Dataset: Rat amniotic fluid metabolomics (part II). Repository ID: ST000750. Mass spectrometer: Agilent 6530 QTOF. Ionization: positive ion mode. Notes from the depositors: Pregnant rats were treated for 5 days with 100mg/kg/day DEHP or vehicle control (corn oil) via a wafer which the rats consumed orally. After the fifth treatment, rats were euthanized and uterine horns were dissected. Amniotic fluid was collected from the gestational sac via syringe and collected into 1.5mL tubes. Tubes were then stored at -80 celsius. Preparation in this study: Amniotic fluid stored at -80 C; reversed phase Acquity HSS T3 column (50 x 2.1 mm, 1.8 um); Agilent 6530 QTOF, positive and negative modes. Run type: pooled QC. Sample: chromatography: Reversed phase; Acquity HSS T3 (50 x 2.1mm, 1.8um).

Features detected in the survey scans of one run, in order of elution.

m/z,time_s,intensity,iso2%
139.965,8,2.2e3,-
126.087,11,2.2e3,-
130.006,13,2.3e3,-
158.966,18,3.5e3,-
126.083,19,2.3e3,-
126.087,21,2.2e3,-
143.997,23,2.3e3,-
143.034,24,2.4e3,-
130.005,25,2.2e3,-
126.087,27,2.5e3,-
198.941,29,1.9e3,-
114.988,29,9.4e3,-
141.006,29,5.3e3,-
169.045,29,2.8e3,-
129.020,29,2.6e3,-
99.980,29,2.5e3,-
265.016,30,1.1e4,-
66.019,30,8.6e3,-
251.161,30,8.3e3,-
68.983,30,7.4e3,-
266.018,30,4.0e3,-
183.966,30,3.4e3,-
160.993,30,3.1e3,-
197.990,30,2.9e3,-
156.015,30,2.8e3,-
255.941,30,2.3e3,-
129.138,30,1.1e4,-
72.081,30,5.4e3,-
268.949,30,4.4e3,-
270.947,30,3.5e3,-
75.092,30,2.1e3,-
384.928,30,2.0e3,-
115.086,31,1.0e4,-
129.101,31,7.4e3,-
250.951,31,4.4e3,-
237.069,31,8.6e3,-
305.057,31,8.4e3,-
375.044,31,2.8e3,-
386.926,31,2.7e3,-
509.021,32,1.1e4,-
155.079,32,1.0e4,-
340.933,32,1.0e4,-
441.033,32,9.7e3,-
631.115,32,8.6e3,-
577.009,32,8.0e3,-
563.128,32,7.0e3,-
541.133,32,6.3e3,-
712.986,32,6.3e3,-
699.101,32,5.6e3,-
745.093,32,3.2e3,-
274.943,32,2.9e3,-
410.919,32,2.6e3,-
313.036,32,9.5e3,-
446.890,32,7.4e3,-
343.026,32,7.3e3,-
378.901,32,6.9e3,-
174.938,32,4.7e3,-
106.951,32,4.2e3,-
245.049,32,3.2e3,-
478.999,32,2.9e3,-
177.061,33,1.0e4,-
185.069,33,1.9e3,-
495.140,33,1.1e4,-
249.036,33,9.0e3,-
412.853,33,8.5e3,-
473.144,33,8.2e3,-
284.910,33,7.0e3,-
234.897,33,6.9e3,-
641.230,33,4.9e3,-
405.157,33,3.8e3,-
207.051,34,9.1e3,-
663.225,34,6.2e3,-
413.136,34,5.8e3,-
443.124,34,5.1e3,-
574.247,34,3.6e3,-
731.218,34,3.5e3,-
256.822,34,8.2e3,-
264.854,34,7.9e3,-
198.863,34,7.7e3,-
138.907,34,7.1e3,-
254.825,34,6.3e3,-
140.904,34,4.9e3,-
440.728,34,4.1e3,-
200.042,34,3.8e3,-
322.812,34,3.6e3,-
380.771,34,3.4e3,-
566.673,34,3.2e3,-
568.670,34,3.0e3,-
498.686,34,2.8e3,-
438.729,34,2.6e3,-
372.738,34,2.5e3,-
384.764,35,3.6e3,-
376.907,37,1.1e4,-
256.798,37,1.1e4,-
320.945,37,1.0e4,-
494.825,37,9.3e3,-
151.122,37,9.2e3,-
163.094,37,6.9e3,-
496.822,37,6.4e3,-
314.757,37,5.5e3,-
374.715,37,5.3e3,-
380.903,37,4.0e3,-
312.761,37,3.4e3,-
316.755,37,3.2e3,-
84.026,37,2.5e3,-
59.057,37,2.0e3,-
56.034,37,2.0e3,-
114.047,38,6.1e3,-
238.951,38,3.6e3,-
304.138,38,2.2e3,-
180.993,38,9.9e3,-
129.045,38,2.1e3,-
176.019,39,1.1e4,-
146.094,39,4.2e3,-
211.996,39,3.5e3,-
225.107,39,3.1e3,-
340.172,39,2.1e3,-
398.034,39,2.0e3,-
347.227,39,6.1e3,-
260.046,39,6.0e3,-
375.131,39,4.7e3,-
449.061,39,3.0e3,-
427.081,39,2.8e3,-
361.235,39,2.7e3,-
303.209,40,7.6e3,-
301.106,41,1.0e4,-
164.024,41,3.3e3,-
400.066,41,3.1e3,-
375.052,41,2.9e3,-
178.118,41,6.7e3,-
272.044,41,4.7e3,-
194.027,41,3.4e3,-
188.171,41,2.5e3,-
114.063,42,2.2e3,-
190.122,42,2.1e3,-
376.056,42,7.9e3,-
292.195,42,3.2e3,-
316.935,43,7.1e3,-
665.013,43,6.9e3,-
310.111,43,6.5e3,-
686.998,43,5.9e3,-
129.016,43,5.8e3,-
494.968,43,4.4e3,-
198.035,43,4.4e3,-
708.979,43,4.3e3,-
439.040,43,3.8e3,-
138.998,43,2.9e3,-
901.006,43,2.8e3,-
730.966,43,2.7e3,-
466.977,43,2.3e3,-
190.066,43,2.2e3,-
274.950,43,2.1e3,-
552.930,43,1.9e3,-
189.132,43,9.9e3,-
230.986,43,7.7e3,-
252.968,43,5.9e3,-
923.010,43,4.0e3,-
74.059,43,3.9e3,-
90.052,43,3.6e3,-
643.031,43,3.4e3,-
119.013,43,2.5e3,-
79.018,43,2.2e3,-
84.079,43,2.0e3,-
156.074,44,8.0e3,-
408.033,44,2.5e3,-
241.025,45,2.1e3,-
284.020,45,3.1e3,-
262.038,45,3.1e3,-
181.007,45,2.3e3,-
148.981,46,2.6e3,-
144.990,46,2.0e3,-
251.979,47,2.5e3,-
229.119,47,4.7e3,-
178.993,47,2.0e3,-
174.994,48,9.2e3,-
168.029,48,6.4e3,-
170.018,48,5.6e3,-
249.109,48,4.6e3,-
164.919,48,2.5e3,-
160.131,48,1.0e4,-
167.091,48,3.3e3,-
142.939,48,3.1e3,-
113.030,48,2.9e3,-
233.983,49,6.0e3,-
63.044,49,1.9e3,-
244.090,49,1.1e4,-
176.030,49,2.2e3,-
266.073,50,9.7e3,-
325.039,50,6.2e3,-
245.184,50,4.4e3,-
493.161,50,3.2e3,-
170.077,50,3.1e3,-
345.050,50,2.7e3,-
129.518,50,2.7e3,-
154.053,50,2.2e3,-
166.069,50,2.1e3,-
303.056,51,7.6e3,-
247.128,51,5.0e3,-
281.075,51,4.7e3,-
264.043,51,3.2e3,-
162.051,51,8.2e3,-
173.087,51,3.4e3,-
313.070,51,2.6e3,-
155.041,52,9.6e3,-
219.094,52,4.4e3,-
115.050,52,3.3e3,-
57.057,52,3.1e3,-
235.997,52,2.2e3,-
214.011,52,7.1e3,-
217.068,52,6.0e3,-
217.123,52,2.7e3,-
246.068,52,2.2e3,-
211.103,53,4.8e3,-
322.078,53,3.0e3,-
193.035,53,2.0e3,-
267.058,54,6.2e3,-
74.023,54,5.4e3,-
344.060,54,3.2e3,-
84.079,54,4.0e3,-
139.049,54,3.7e3,-
186.100,54,2.8e3,-
245.077,54,2.4e3,-
503.151,54,2.3e3,-
269.074,54,2.3e3,-
475.154,55,9.7e3,-
248.064,55,8.7e3,-
348.070,55,7.8e3,-
405.173,55,3.6e3,-
386.206,55,2.5e3,-
182.981,55,2.0e3,-
168.064,55,5.8e3,-
216.205,55,2.9e3,-
315.226,56,8.4e3,-
173.042,56,7.2e3,-
386.119,56,3.0e3,-
213.036,56,3.5e3,-
196.070,56,2.0e3,-
142.941,56,2.0e3,-
278.039,57,2.3e3,-
87.025,57,2.2e3,-
233.989,57,4.7e3,-
128.985,57,4.4e3,-
288.119,57,4.0e3,-
278.036,57,2.9e3,-
188.101,57,2.5e3,-
206.049,57,2.3e3,-
241.151,57,2.2e3,-
550.151,57,2.0e3,-
153.053,58,8.4e3,-
205.050,58,7.4e3,-
305.098,58,6.2e3,-
233.985,58,5.1e3,-
189.134,58,5.0e3,-
220.035,58,4.6e3,-
327.080,58,3.9e3,-
486.170,58,3.9e3,-
247.138,58,3.9e3,-
369.079,58,2.3e3,-
273.106,58,2.3e3,-
518.131,58,1.9e3,-
137.074,58,1.1e4,-
170.015,58,8.3e3,-
110.011,58,7.4e3,-
219.018,58,7.3e3,-
343.161,58,5.1e3,-
299.108,58,4.1e3,-
119.085,58,3.7e3,-
61.010,58,2.6e3,-
302.120,58,2.4e3,-
170.012,59,8.4e3,-
147.041,59,8.2e3,-
148.047,59,4.3e3,-
195.066,59,2.0e3,-
114.055,59,8.2e3,-
282.119,59,7.4e3,-
262.126,59,3.8e3,-
120.065,60,4.1e3,-
262.129,60,4.0e3,-
335.977,60,2.4e3,-
161.010,60,2.3e3,-
412.055,60,2.3e3,-
185.987,60,1.9e3,-
236.997,60,8.6e3,-
258.110,60,4.6e3,-
230.989,60,4.3e3,-
58.065,60,3.5e3,-
113.505,60,2.4e3,-
321.013,61,4.1e3,-
139.002,61,3.0e3,-
161.008,61,3.0e3,-
423.008,61,2.9e3,-
146.029,61,2.7e3,-
429.026,61,2.7e3,-
272.009,61,2.6e3,-
219.091,61,2.2e3,-
604.079,61,2.2e3,-
287.979,61,2.0e3,-
140.987,61,2.0e3,-
111.006,61,1.9e3,-
136.507,61,5.9e3,-
212.010,61,3.0e3,-
210.059,61,2.0e3,-
168.026,62,3.0e3,-
211.115,62,1.9e3,-
249.053,62,4.9e3,-
145.034,62,2.3e3,-
125.066,62,2.1e3,-
198.075,63,2.9e3,-
226.057,63,2.9e3,-
198.007,63,2.5e3,-
101.023,63,2.2e3,-
90.502,63,2.1e3,-
162.998,63,2.0e3,-
172.129,64,3.6e3,-
156.981,64,3.5e3,-
295.065,64,3.2e3,-
247.013,64,2.3e3,-
338.055,64,2.2e3,-
186.109,64,3.0e3,-
143.031,65,3.1e3,-
226.060,65,3.2e3,-
86.060,66,3.7e3,-
190.141,66,2.9e3,-
331.132,66,4.6e3,-
182.983,67,3.0e3,-
188.053,69,3.1e3,-
192.031,70,2.9e3,-
111.531,70,2.7e3,-
91.018,70,1.0e4,-
214.003,70,5.4e3,-
259.093,70,4.2e3,-
125.529,70,2.2e3,-
229.975,70,2.0e3,-
105.015,71,2.1e3,-
107.069,71,2.0e3,-
191.023,71,6.0e3,-
256.135,71,1.9e3,-
70.505,71,1.9e3,-
141.958,73,1.0e4,-
90.055,73,5.9e3,-
150.987,73,1.9e3,-
153.039,73,7.6e3,-
168.015,73,3.5e3,-
114.055,74,5.5e3,-
148.096,74,4.4e3,-
172.976,74,3.8e3,-
202.117,74,5.1e3,-
229.153,74,4.0e3,-
317.995,74,2.1e3,-
167.013,74,2.1e3,-
145.041,74,2.0e3,-
171.148,75,4.7e3,-
140.067,75,3.1e3,-
158.002,75,2.7e3,-
231.142,76,3.7e3,-
218.137,76,9.1e3,-
206.100,76,8.7e3,-
138.051,76,3.2e3,-
221.092,76,3.1e3,-
258.109,76,2.2e3,-
176.120,76,2.0e3,-
119.048,77,1.0e4,-
266.034,77,5.1e3,-
499.070,77,5.0e3,-
385.138,77,3.1e3,-
324.074,77,2.2e3,-
147.068,77,9.9e3,-
582.175,77,8.0e3,10
363.154,77,7.7e3,6
220.036,77,6.5e3,-
401.102,77,3.4e3,-
338.053,77,2.1e3,-
208.153,78,9.5e3,-
213.122,78,4.1e3,-
242.113,78,1.1e4,-
267.058,78,7.1e3,-
170.090,78,3.7e3,-
127.063,79,1.9e3,-
375.115,79,1.9e3,-
264.095,79,1.1e4,-
113.035,79,5.1e3,-
483.218,79,4.9e3,-
171.062,79,4.3e3,-
505.200,79,2.3e3,-
245.079,80,3.2e3,-
162.529,80,1.9e3,-
226.061,80,1.9e3,-
215.018,82,2.1e3,-
247.051,82,3.3e3,-
124.029,82,2.4e3,-
143.000,82,2.4e3,-
140.069,82,2.1e3,-
189.008,83,5.0e3,-
184.031,83,2.8e3,-
274.098,83,2.4e3,-
175.016,83,2.0e3,-
138.053,84,3.1e3,-
344.131,84,1.9e3,-
201.566,84,1.9e3,-
194.116,85,2.7e3,-
